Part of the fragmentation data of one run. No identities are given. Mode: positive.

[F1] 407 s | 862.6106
m/z & интенсивность \\
89.059 & 5 \\
133.084 & 8 \\
255.231 & 100 \\
256.236 & 17 \\
845.587 & 5 \\
862.611 & 100 \\

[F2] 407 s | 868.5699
m/z & интенсивность \\
255.232 & 11 \\
256.234 & 9 \\
257.238 & 3 \\
639.359 & 3 \\
864.614 & 9 \\
865.612 & 5 \\
866.626 & 1 \\
868.569 & 100 \\

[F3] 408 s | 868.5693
m/z & интенсивность \\
89.058 & 1 \\
133.086 & 2 \\
255.231 & 9 \\
256.234 & 7 \\
257.236 & 2 \\
639.358 & 1 \\
864.617 & 7 \\
865.628 & 3 \\
868.569 & 100 \\

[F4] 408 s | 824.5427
m/z & интенсивность \\
255.232 & 7 \\
256.235 & 7 \\
257.239 & 2 \\
595.329 & 2 \\
820.591 & 6 \\
821.593 & 3 \\
824.543 & 100 \\

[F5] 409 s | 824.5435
m/z & интенсивность \\
255.231 & 8 \\
256.235 & 6 \\
257.238 & 2 \\
595.327 & 2 \\
820.594 & 7 \\
821.594 & 3 \\
824.544 & 100 \\

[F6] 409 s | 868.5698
m/z & интенсивность \\
89.059 & 1 \\
255.232 & 8 \\
256.236 & 5 \\
257.239 & 2 \\
639.356 & 2 \\
864.619 & 9 \\
865.622 & 4 \\
868.571 & 100 \\

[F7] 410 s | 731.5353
m/z & интенсивность \\
89.059 & 5 \\
133.085 & 6 \\
255.232 & 100 \\
256.236 & 18 \\
713.507 & 7 \\
731.534 & 18 \\

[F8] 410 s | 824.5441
m/z & интенсивность \\
255.232 & 7 \\
256.235 & 6 \\
257.239 & 3 \\
595.328 & 2 \\
820.594 & 6 \\
821.600 & 3 \\
824.544 & 100 \\

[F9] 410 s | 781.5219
m/z & интенсивность \\
779.514 & 100 \\
781.521 & 11 \\

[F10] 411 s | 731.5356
m/z & интенсивность \\
89.059 & 5 \\
133.085 & 6 \\
255.232 & 100 \\
256.235 & 17 \\
713.505 & 12 \\
714.511 & 4 \\
731.536 & 34 \\

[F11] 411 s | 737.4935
m/z & интенсивность \\
735.488 & 100 \\
737.495 & 11 \\

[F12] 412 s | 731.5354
m/z & интенсивность \\
89.059 & 5 \\
133.086 & 6 \\
255.232 & 100 \\
256.235 & 17 \\
713.505 & 9 \\
731.536 & 24 \\

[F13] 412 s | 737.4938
m/z & интенсивность \\
735.488 & 100 \\
737.495 & 10 \\

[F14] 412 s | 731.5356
m/z & интенсивность \\
89.059 & 5 \\
133.085 & 6 \\
255.232 & 100 \\
256.236 & 17 \\
713.505 & 8 \\
731.536 & 22 \\

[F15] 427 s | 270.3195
m/z & интенсивность \\
142.119 & 5 \\
217.192 & 5 \\
224.065 & 8 \\
232.212 & 7 \\
270.316 & 100 \\

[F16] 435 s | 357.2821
m/z & интенсивность \\
82.071 & 9 \\
121.097 & 10 \\
127.099 & 10 \\
135.111 & 9 \\
149.128 & 9 \\
161.133 & 17 \\
184.076 & 10 \\
193.122 & 14 \\
205.158 & 10 \\
235.176 & 9 \\
265.266 & 10 \\
310.311 & 9 \\
332.300 & 10 \\
357.280 & 100 \\

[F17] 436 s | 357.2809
m/z & интенсивность \\
85.100 & 14 \\
115.053 & 11 \\
119.084 & 11 \\
133.088 & 13 \\
161.025 & 9 \\
215.144 & 9 \\
216.182 & 9 \\
227.183 & 11 \\
235.163 & 11 \\
243.209 & 12 \\
247.168 & 10 \\
314.355 & 10 \\
355.250 & 15 \\
357.277 & 100 \\

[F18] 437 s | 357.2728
m/z & интенсивность \\
95.084 & 88 \\
101.061 & 63 \\
105.068 & 94 \\
118.080 & 82 \\
131.078 & 67 \\
135.123 & 67 \\
143.088 & 63 \\
151.147 & 65 \\
163.147 & 78 \\
178.166 & 71 \\
247.170 & 100 \\
332.310 & 96 \\
341.312 & 67 \\
355.282 & 82 \\

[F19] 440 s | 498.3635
m/z & интенсивность \\
89.059 & 7 \\
133.085 & 9 \\
239.238 & 11 \\
283.263 & 100 \\
284.264 & 11 \\
373.212 & 4 \\
489.844 & 6 \\
492.325 & 5 \\

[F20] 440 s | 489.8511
m/z & интенсивность \\
87.043 & 7 \\
89.058 & 6 \\
133.084 & 7 \\
171.138 & 11 \\
177.110 & 5 \\
221.138 & 9 \\
239.234 & 5 \\
283.263 & 100 \\
284.265 & 9 \\
357.283 & 6 \\
487.321 & 4 \\
488.294 & 5 \\

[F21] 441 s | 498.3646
m/z & интенсивность \\
89.060 & 7 \\
133.085 & 9 \\
177.113 & 4 \\
239.235 & 7 \\
283.263 & 100 \\
284.266 & 15 \\
492.328 & 7 \\
492.839 & 4 \\

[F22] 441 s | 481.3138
m/z & интенсивность \\
89.059 & 17 \\
123.117 & 4 \\
133.085 & 15 \\
177.112 & 10 \\
221.139 & 5 \\
239.235 & 6 \\
283.264 & 100 \\
284.266 & 17 \\
479.336 & 4 \\
481.307 & 93 \\

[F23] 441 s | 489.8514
m/z & интенсивность \\
89.059 & 15 \\
133.083 & 12 \\
177.112 & 11 \\
239.240 & 5 \\
283.262 & 100 \\
284.266 & 22 \\
327.296 & 4 \\
487.343 & 4 \\
488.296 & 11 \\

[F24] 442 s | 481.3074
m/z & интенсивность \\
89.060 & 9 \\
133.086 & 12 \\
177.111 & 7 \\
239.235 & 8 \\
283.263 & 72 \\
284.267 & 13 \\
481.307 & 100 \\

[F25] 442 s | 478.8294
m/z & интенсивность \\
89.059 & 13 \\
133.085 & 10 \\
177.113 & 8 \\
239.236 & 8 \\
283.263 & 100 \\
284.268 & 22 \\

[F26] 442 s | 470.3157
m/z & интенсивность \\
89.059 & 4 \\
95.085 & 6 \\
239.238 & 7 \\
283.263 & 100 \\
284.267 & 20 \\
285.267 & 5 \\
470.319 & 8 \\

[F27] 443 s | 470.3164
m/z & интенсивность \\
89.062 & 5 \\
97.101 & 6 \\
133.084 & 7 \\
166.087 & 5 \\
177.111 & 5 \\
239.241 & 6 \\
283.263 & 100 \\
284.268 & 22 \\

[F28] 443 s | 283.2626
m/z & интенсивность \\
81.071 & 8 \\
83.085 & 10 \\
133.100 & 10 \\
155.114 & 17 \\
216.093 & 8 \\
236.877 & 7 \\
242.271 & 6 \\
249.908 & 6 \\
283.265 & 100 \\

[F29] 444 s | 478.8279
m/z & интенсивность \\
89.058 & 11 \\
166.089 & 6 \\
171.138 & 4 \\
177.108 & 8 \\
188.104 & 6 \\
239.234 & 5 \\
255.232 & 16 \\
256.231 & 6 \\
283.263 & 100 \\
284.269 & 19 \\
463.263 & 4 \\
470.820 & 4 \\
476.422 & 16 \\

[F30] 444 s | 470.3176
m/z & интенсивность \\
87.044 & 7 \\
89.058 & 9 \\
127.962 & 4 \\
175.096 & 4 \\
177.112 & 5 \\
239.237 & 6 \\
283.262 & 100 \\
284.263 & 16 \\
303.129 & 4 \\
467.335 & 4 \\
468.312 & 5 \\

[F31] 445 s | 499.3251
m/z & интенсивность \\
89.058 & 1 \\
95.091 & 1 \\
171.134 & 3 \\
222.159 & 1 \\
227.194 & 2 \\
257.244 & 1 \\
261.268 & 2 \\
283.263 & 15 \\
284.265 & 7 \\
443.899 & 1 \\
492.334 & 2 \\
496.461 & 3 \\
497.341 & 3 \\
499.324 & 100 \\

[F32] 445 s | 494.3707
m/z & интенсивность \\
133.081 & 5 \\
255.232 & 100 \\
256.235 & 13 \\
283.260 & 10 \\
340.018 & 5 \\
434.994 & 4 \\
477.333 & 4 \\
494.369 & 20 \\

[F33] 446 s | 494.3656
m/z & интенсивность \\
159.117 & 4 \\
255.231 & 100 \\
256.238 & 16 \\
283.265 & 8 \\
284.268 & 4 \\
333.193 & 5 \\
369.286 & 4 \\
492.367 & 4 \\
494.367 & 24 \\

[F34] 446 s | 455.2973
m/z & интенсивность \\
107.088 & 8 \\
116.076 & 6 \\
124.106 & 6 \\
133.087 & 7 \\
161.064 & 6 \\
171.142 & 6 \\
196.085 & 10 \\
201.019 & 8 \\
255.228 & 6 \\
283.259 & 19 \\
409.183 & 7 \\
452.799 & 6 \\
453.787 & 6 \\
455.296 & 100 \\

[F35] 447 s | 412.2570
m/z & интенсивность \\
81.072 & 8 \\
89.061 & 8 \\
109.096 & 9 \\
123.115 & 12 \\
145.013 & 7 \\
177.106 & 7 \\
207.051 & 7 \\
233.063 & 7 \\
280.691 & 10 \\
283.264 & 28 \\
284.263 & 12 \\
295.107 & 8 \\
410.464 & 16 \\
412.262 & 100 \\

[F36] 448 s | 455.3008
m/z & интенсивность \\
83.083 & 10 \\
89.065 & 10 \\
119.086 & 6 \\
133.097 & 10 \\
171.142 & 8 \\
229.051 & 7 \\
255.242 & 10 \\
282.268 & 8 \\
284.222 & 8 \\
296.237 & 7 \\
364.359 & 7 \\
422.160 & 10 \\
441.349 & 10 \\
455.299 & 100 \\

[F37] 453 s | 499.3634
m/z & интенсивность \\
87.047 & 19 \\
89.058 & 9 \\
149.123 & 10 \\
166.093 & 10 \\
185.130 & 8 \\
210.117 & 11 \\
264.197 & 9 \\
277.295 & 10 \\
297.285 & 11 \\
352.175 & 10 \\
483.391 & 11 \\
490.815 & 10 \\
497.345 & 20 \\
499.362 & 100 \\

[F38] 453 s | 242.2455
m/z & интенсивность \\
85.097 & 10 \\
113.131 & 10 \\
196.008 & 24 \\
216.054 & 20 \\
242.248 & 100 \\

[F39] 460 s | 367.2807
m/z & интенсивность \\
86.095 & 5 \\
95.086 & 5 \\
128.068 & 7 \\
171.137 & 6 \\
201.162 & 6 \\
221.223 & 6 \\
265.245 & 8 \\
289.276 & 3 \\
343.870 & 4 \\
349.251 & 6 \\
365.185 & 13 \\
365.284 & 8 \\
365.323 & 3 \\
367.279 & 100 \\

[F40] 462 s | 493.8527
m/z & интенсивность \\
89.058 & 13 \\
97.100 & 7 \\
98.983 & 13 \\
144.075 & 11 \\
155.008 & 7 \\
283.265 & 100 \\
284.266 & 19 \\
363.221 & 5 \\
373.216 & 9 \\
375.290 & 7 \\
477.369 & 8 \\
478.387 & 11 \\
482.868 & 5 \\
485.339 & 10 \\

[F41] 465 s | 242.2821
m/z & интенсивность \\
85.100 & 10 \\
139.111 & 2 \\
163.151 & 3 \\
225.173 & 2 \\
242.283 & 100 \\

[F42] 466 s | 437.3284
m/z & интенсивность \\
98.983 & 72 \\
110.103 & 8 \\
116.994 & 11 \\
128.062 & 4 \\
133.087 & 5 \\
227.203 & 10 \\
265.220 & 4 \\
267.174 & 10 \\
318.197 & 7 \\
379.174 & 8 \\
422.239 & 4 \\
435.330 & 5 \\
437.324 & 100 \\

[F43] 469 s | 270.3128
m/z & интенсивность \\
189.113 & 7 \\
217.203 & 6 \\
270.311 & 100 \\

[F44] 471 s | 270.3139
m/z & интенсивность \\
85.102 & 10 \\
167.040 & 7 \\
230.141 & 4 \\
250.974 & 4 \\
266.985 & 4 \\
270.317 & 100 \\

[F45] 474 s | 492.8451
m/z & интенсивность \\
87.043 & 6 \\
89.059 & 19 \\
133.085 & 19 \\
155.099 & 6 \\
171.138 & 13 \\
177.112 & 6 \\
227.202 & 7 \\
297.283 & 4 \\
311.293 & 100 \\
312.297 & 25 \\
484.336 & 5 \\

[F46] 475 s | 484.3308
m/z & интенсивность \\
133.087 & 12 \\
151.145 & 11 \\
166.091 & 10 \\
188.101 & 8 \\
254.141 & 9 \\
311.295 & 100 \\
312.295 & 27 \\
313.310 & 9 \\
320.181 & 6 \\
377.216 & 10 \\
480.794 & 7 \\
481.259 & 7 \\
481.449 & 7 \\
481.789 & 7 \\

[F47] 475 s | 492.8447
m/z & интенсивность \\
89.059 & 12 \\
133.086 & 13 \\
155.098 & 6 \\
177.111 & 9 \\
249.259 & 5 \\
311.294 & 100 \\
312.299 & 18 \\
313.297 & 4 \\

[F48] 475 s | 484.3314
m/z & интенсивность \\
85.100 & 4 \\
89.061 & 9 \\
111.116 & 6 \\
133.084 & 9 \\
177.118 & 4 \\
227.204 & 7 \\
249.257 & 5 \\
267.270 & 5 \\
311.295 & 100 \\
312.293 & 22 \\
313.271 & 9 \\
321.232 & 4 \\
333.185 & 4 \\
340.206 & 5 \\

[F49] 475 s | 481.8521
m/z & интенсивность \\
89.059 & 7 \\
99.125 & 6 \\
133.088 & 5 \\
177.114 & 6 \\
227.194 & 6 \\
233.191 & 5 \\
309.280 & 5 \\
311.255 & 8 \\
311.296 & 100 \\
312.298 & 23 \\
453.772 & 5 \\
463.405 & 13 \\
464.283 & 7 \\
480.302 & 27 \\

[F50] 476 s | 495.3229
m/z & интенсивность \\
89.059 & 8 \\
133.086 & 11 \\
177.112 & 6 \\
265.169 & 2 \\
267.267 & 4 \\
311.294 & 58 \\
312.299 & 16 \\
495.323 & 100 \\

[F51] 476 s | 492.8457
m/z & интенсивность \\
87.046 & 5 \\
89.059 & 9 \\
133.089 & 14 \\
267.266 & 7 \\
311.294 & 100 \\
312.297 & 25 \\

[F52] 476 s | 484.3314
m/z & интенсивность \\
133.084 & 11 \\
267.266 & 6 \\
311.293 & 100 \\
312.299 & 20 \\
481.345 & 5 \\

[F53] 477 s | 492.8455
m/z & интенсивность \\
89.060 & 7 \\
133.085 & 12 \\
177.110 & 5 \\
311.295 & 100 \\
312.300 & 16 \\
313.302 & 5 \\

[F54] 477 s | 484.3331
m/z & интенсивность \\
81.074 & 4 \\
89.058 & 7 \\
97.097 & 5 \\
109.101 & 6 \\
133.085 & 9 \\
188.098 & 10 \\
311.296 & 100 \\
312.297 & 15 \\
313.277 & 7 \\
482.322 & 5 \\

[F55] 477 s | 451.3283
m/z & интенсивность \\
87.043 & 4 \\
89.061 & 15 \\
109.104 & 5 \\
133.085 & 23 \\
134.092 & 7 \\
177.110 & 26 \\
221.140 & 4 \\
311.294 & 100 \\
312.301 & 15 \\
313.294 & 4 \\
449.207 & 5 \\

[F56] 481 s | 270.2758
m/z & интенсивность \\
81.069 & 5 \\
99.115 & 12 \\
113.133 & 8 \\
172.091 & 10 \\
215.175 & 8 \\
238.253 & 6 \\
270.279 & 100 \\

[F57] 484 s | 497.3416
m/z & интенсивность \\
98.983 & 5 \\
145.100 & 2 \\
202.140 & 4 \\
263.123 & 2 \\
306.290 & 3 \\
311.294 & 7 \\
421.364 & 4 \\
448.690 & 2 \\
456.366 & 3 \\
494.422 & 3 \\
494.563 & 11 \\
495.474 & 5 \\
495.576 & 2 \\
497.344 & 100 \\

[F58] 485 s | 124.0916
m/z & интенсивность \\
83.062 & 59 \\
107.059 & 100 \\

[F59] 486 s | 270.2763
m/z & интенсивность \\
129.067 & 5 \\
224.239 & 4 \\
252.267 & 9 \\
253.141 & 6 \\
268.267 & 7 \\
270.278 & 100 \\

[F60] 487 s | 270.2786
m/z & интенсивность \\
81.068 & 6 \\
85.095 & 5 \\
95.088 & 6 \\
111.114 & 5 \\
131.056 & 5 \\
167.122 & 3 \\
253.006 & 5 \\
266.250 & 3 \\
270.276 & 100 \\

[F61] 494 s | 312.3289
m/z & интенсивность \\
81.068 & 7 \\
83.084 & 6 \\
111.111 & 8 \\
149.124 & 8 \\
179.142 & 8 \\
269.146 & 6 \\
270.272 & 9 \\
270.312 & 11 \\
272.971 & 8 \\
310.321 & 10 \\
310.692 & 8 \\
312.328 & 100 \\

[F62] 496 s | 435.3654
m/z & интенсивность \\
98.983 & 100 \\
116.998 & 5 \\
169.195 & 5 \\
175.071 & 4 \\
213.003 & 6 \\
228.998 & 5 \\
311.292 & 13 \\
433.300 & 14 \\

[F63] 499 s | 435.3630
m/z & интенсивность \\
98.983 & 100 \\
116.995 & 12 \\
433.295 & 8 \\

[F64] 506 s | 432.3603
m/z & интенсивность \\
98.983 & 100 \\
109.100 & 10 \\
116.995 & 12 \\
164.087 & 15 \\
165.090 & 10 \\
167.072 & 12 \\
191.112 & 23 \\
192.117 & 12 \\
197.013 & 8 \\
228.998 & 11 \\
263.203 & 8 \\
391.928 & 10 \\
414.224 & 11 \\
415.347 & 8 \\

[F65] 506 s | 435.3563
m/z & интенсивность \\
98.983 & 100 \\
116.994 & 19 \\
164.085 & 4 \\
214.984 & 4 \\
267.172 & 8 \\
433.296 & 5 \\
433.357 & 4 \\

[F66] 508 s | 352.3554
m/z & интенсивность \\
100.078 & 13 \\
151.094 & 6 \\
185.082 & 8 \\
246.093 & 6 \\
264.270 & 6 \\
267.289 & 4 \\
312.323 & 7 \\
332.218 & 6 \\
350.340 & 6 \\
350.803 & 6 \\
352.360 & 100 \\

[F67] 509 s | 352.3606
m/z & интенсивность \\
83.072 & 13 \\
99.081 & 10 \\
100.074 & 5 \\
133.084 & 8 \\
148.085 & 6 \\
151.096 & 10 \\
215.182 & 5 \\
255.139 & 8 \\
310.307 & 6 \\
316.257 & 7 \\
328.962 & 7 \\
350.345 & 18 \\
352.359 & 100 \\

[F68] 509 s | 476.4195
m/z & интенсивность \\
98.981 & 100 \\
199.173 & 57 \\
250.079 & 67 \\
273.103 & 63 \\
283.265 & 46 \\
312.219 & 46 \\
375.807 & 43 \\
421.233 & 44 \\
434.220 & 46 \\
434.294 & 57 \\
435.360 & 78 \\
439.385 & 43 \\
459.407 & 46 \\
474.312 & 80 \\

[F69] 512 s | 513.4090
m/z & интенсивность \\
87.045 & 3 \\
117.090 & 4 \\
155.084 & 3 \\
168.917 & 3 \\
173.111 & 3 \\
213.029 & 4 \\
283.174 & 3 \\
483.331 & 3 \\
500.909 & 3 \\
508.496 & 3 \\
510.407 & 4 \\
510.555 & 22 \\
511.363 & 19 \\
513.413 & 100 \\

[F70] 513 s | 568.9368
m/z & интенсивность \\
76.074 & 33 \\
81.029 & 23 \\
97.099 & 31 \\
115.083 & 23 \\
115.112 & 76 \\
117.088 & 37 \\
173.153 & 100 \\
185.136 & 45 \\
214.155 & 44 \\
231.193 & 25 \\
244.178 & 23 \\
275.111 & 38 \\
282.275 & 23 \\
566.549 & 51 \\

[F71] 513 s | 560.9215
m/z & интенсивность \\
117.089 & 51 \\
124.092 & 13 \\
173.155 & 26 \\
175.134 & 31 \\
176.092 & 16 \\
206.146 & 16 \\
233.173 & 15 \\
310.317 & 14 \\
311.294 & 21 \\
349.254 & 14 \\
528.593 & 13 \\
557.442 & 24 \\
558.441 & 29 \\
559.384 & 100 \\

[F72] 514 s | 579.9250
m/z & интенсивность \\
117.087 & 16 \\
155.112 & 16 \\
173.154 & 51 \\
174.159 & 16 \\
185.130 & 17 \\
200.120 & 17 \\
214.154 & 30 \\
231.191 & 23 \\
243.174 & 54 \\
255.232 & 17 \\
311.294 & 100 \\
312.306 & 27 \\
563.437 & 17 \\
579.923 & 22 \\

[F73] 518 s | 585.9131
m/z & интенсивность \\
87.043 & 5 \\
115.111 & 9 \\
117.091 & 11 \\
174.142 & 7 \\
175.132 & 6 \\
183.173 & 7 \\
199.134 & 5 \\
227.200 & 100 \\
228.203 & 10 \\
233.185 & 5 \\
291.211 & 7 \\
582.900 & 11 \\
583.910 & 8 \\
585.907 & 34 \\

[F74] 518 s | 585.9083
m/z & интенсивность \\
89.059 & 6 \\
133.084 & 7 \\
175.133 & 7 \\
199.169 & 5 \\
227.200 & 100 \\
228.203 & 13 \\
301.201 & 5 \\
311.297 & 7 \\
582.403 & 8 \\
582.898 & 8 \\
583.420 & 8 \\
583.932 & 6 \\
584.395 & 7 \\
585.903 & 20 \\

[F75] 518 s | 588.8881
m/z & интенсивность \\
81.069 & 6 \\
117.097 & 6 \\
175.132 & 9 \\
199.178 & 5 \\
227.200 & 100 \\
228.203 & 23 \\
312.292 & 5 \\
333.194 & 7 \\
558.007 & 5 \\
585.428 & 9 \\
585.906 & 21 \\
586.402 & 8 \\
586.920 & 6 \\
588.888 & 67 \\

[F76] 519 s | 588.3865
m/z & интенсивность \\
87.044 & 4 \\
117.090 & 10 \\
175.133 & 11 \\
177.110 & 3 \\
227.200 & 70 \\
228.200 & 11 \\
255.232 & 5 \\
352.247 & 3 \\
494.957 & 3 \\
585.407 & 4 \\
585.447 & 4 \\
585.907 & 31 \\
586.409 & 20 \\
588.385 & 100 \\

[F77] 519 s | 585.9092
m/z & интенсивность \\
117.092 & 7 \\
175.132 & 7 \\
183.175 & 5 \\
186.112 & 5 \\
227.160 & 5 \\
227.200 & 100 \\
228.204 & 25 \\
233.174 & 7 \\
255.231 & 12 \\
311.294 & 6 \\
582.399 & 5 \\
583.409 & 5 \\
583.930 & 7 \\
585.909 & 40 \\

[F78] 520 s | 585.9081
m/z & интенсивность \\
117.050 & 5 \\
117.090 & 8 \\
133.084 & 5 \\
199.172 & 5 \\
227.200 & 100 \\
228.201 & 16 \\
233.180 & 5 \\
255.229 & 10 \\
309.221 & 5 \\
559.857 & 5 \\
582.884 & 5 \\
583.374 & 5 \\
583.928 & 6 \\
585.911 & 38 \\

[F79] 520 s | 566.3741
m/z & интенсивность \\
183.175 & 4 \\
227.200 & 65 \\
228.188 & 4 \\
228.205 & 7 \\
265.195 & 4 \\
282.280 & 13 \\
283.286 & 3 \\
298.272 & 3 \\
310.310 & 15 \\
327.341 & 7 \\
479.162 & 4 \\
563.894 & 19 \\
564.404 & 7 \\
566.374 & 100 \\

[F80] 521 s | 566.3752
m/z & интенсивность \\
87.045 & 2 \\
89.058 & 4 \\
167.142 & 2 \\
227.166 & 2 \\
227.202 & 41 \\
228.206 & 14 \\
229.206 & 4 \\
282.272 & 3 \\
299.302 & 5 \\
563.495 & 3 \\
563.889 & 7 \\
564.389 & 11 \\
564.497 & 2 \\
566.373 & 100 \\

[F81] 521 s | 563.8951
m/z & интенсивность \\
199.168 & 8 \\
227.201 & 100 \\
228.205 & 17 \\
255.236 & 6 \\
281.298 & 8 \\
282.276 & 21 \\
283.267 & 9 \\
310.312 & 11 \\
311.308 & 15 \\
464.372 & 6 \\
561.321 & 25 \\
561.396 & 10 \\
562.326 & 12 \\
563.892 & 21 \\

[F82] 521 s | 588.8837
m/z & интенсивность \\
115.110 & 25 \\
117.091 & 61 \\
146.107 & 12 \\
175.131 & 31 \\
195.145 & 9 \\
227.200 & 55 \\
228.208 & 19 \\
233.172 & 26 \\
243.154 & 9 \\
310.306 & 8 \\
585.903 & 47 \\
586.403 & 35 \\
586.912 & 13 \\
588.886 & 100 \\

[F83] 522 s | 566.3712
m/z & интенсивность \\
199.167 & 2 \\
227.200 & 31 \\
228.205 & 4 \\
281.292 & 3 \\
282.277 & 3 \\
283.265 & 2 \\
298.280 & 3 \\
310.309 & 5 \\
563.463 & 3 \\
563.897 & 8 \\
564.407 & 7 \\
564.459 & 3 \\
564.491 & 2 \\
566.374 & 100 \\

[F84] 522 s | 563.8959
m/z & интенсивность \\
89.060 & 10 \\
108.085 & 6 \\
199.169 & 10 \\
227.201 & 100 \\
228.202 & 8 \\
255.236 & 9 \\
282.284 & 8 \\
283.263 & 5 \\
283.285 & 5 \\
310.307 & 8 \\
560.876 & 6 \\
561.325 & 22 \\
561.384 & 5 \\
563.893 & 16 \\

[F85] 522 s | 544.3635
m/z & интенсивность \\
173.158 & 12 \\
175.136 & 17 \\
177.114 & 10 \\
211.803 & 9 \\
221.115 & 9 \\
227.201 & 77 \\
228.200 & 9 \\
299.283 & 9 \\
311.292 & 18 \\
313.251 & 10 \\
473.995 & 10 \\
479.216 & 9 \\
542.487 & 9 \\
544.362 & 100 \\

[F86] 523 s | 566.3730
m/z & интенсивность \\
133.087 & 4 \\
227.199 & 46 \\
228.202 & 7 \\
256.240 & 4 \\
283.263 & 6 \\
299.283 & 4 \\
299.309 & 3 \\
310.309 & 8 \\
311.312 & 5 \\
563.377 & 6 \\
563.895 & 6 \\
564.389 & 7 \\
564.485 & 4 \\
566.373 & 100 \\

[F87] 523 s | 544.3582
m/z & интенсивность \\
81.028 & 5 \\
83.086 & 8 \\
87.046 & 6 \\
171.098 & 5 \\
227.058 & 5 \\
227.199 & 82 \\
228.202 & 10 \\
232.175 & 8 \\
319.156 & 5 \\
364.248 & 5 \\
480.432 & 6 \\
541.848 & 6 \\
542.393 & 7 \\
544.363 & 100 \\

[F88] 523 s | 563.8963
m/z & интенсивность \\
116.998 & 19 \\
183.175 & 21 \\
227.203 & 100 \\
228.203 & 33 \\
281.297 & 21 \\
282.279 & 53 \\
310.309 & 38 \\
311.313 & 35 \\
515.324 & 30 \\
560.371 & 20 \\
561.320 & 88 \\
561.381 & 27 \\
562.338 & 23 \\
563.898 & 67 \\

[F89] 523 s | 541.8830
m/z & интенсивность \\
201.160 & 11 \\
227.200 & 100 \\
228.201 & 30 \\
257.164 & 11 \\
264.279 & 12 \\
282.283 & 23 \\
283.288 & 25 \\
293.709 & 13 \\
538.472 & 13 \\
539.376 & 12 \\
539.471 & 15 \\
539.528 & 16 \\
539.912 & 13 \\
541.888 & 27 \\

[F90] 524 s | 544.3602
m/z & интенсивность \\
133.100 & 4 \\
183.175 & 4 \\
186.127 & 5 \\
227.200 & 43 \\
349.354 & 4 \\
392.969 & 3 \\
456.449 & 4 \\
460.268 & 4 \\
529.007 & 4 \\
530.093 & 4 \\
541.526 & 4 \\
541.885 & 4 \\
542.403 & 3 \\
544.362 & 100 \\

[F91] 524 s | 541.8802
m/z & интенсивность \\
83.082 & 14 \\
115.073 & 20 \\
150.019 & 19 \\
216.176 & 16 \\
220.056 & 25 \\
227.194 & 100 \\
228.208 & 37 \\
244.178 & 28 \\
264.274 & 17 \\
299.060 & 15 \\
300.292 & 22 \\
315.233 & 18 \\
539.456 & 26 \\
539.558 & 17 \\

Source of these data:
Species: Homo sapiens
MS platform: maXis impact HD
Sample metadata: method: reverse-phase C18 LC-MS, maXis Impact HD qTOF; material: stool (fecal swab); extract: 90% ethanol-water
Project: American Gut Phase 1 - Metabolomics
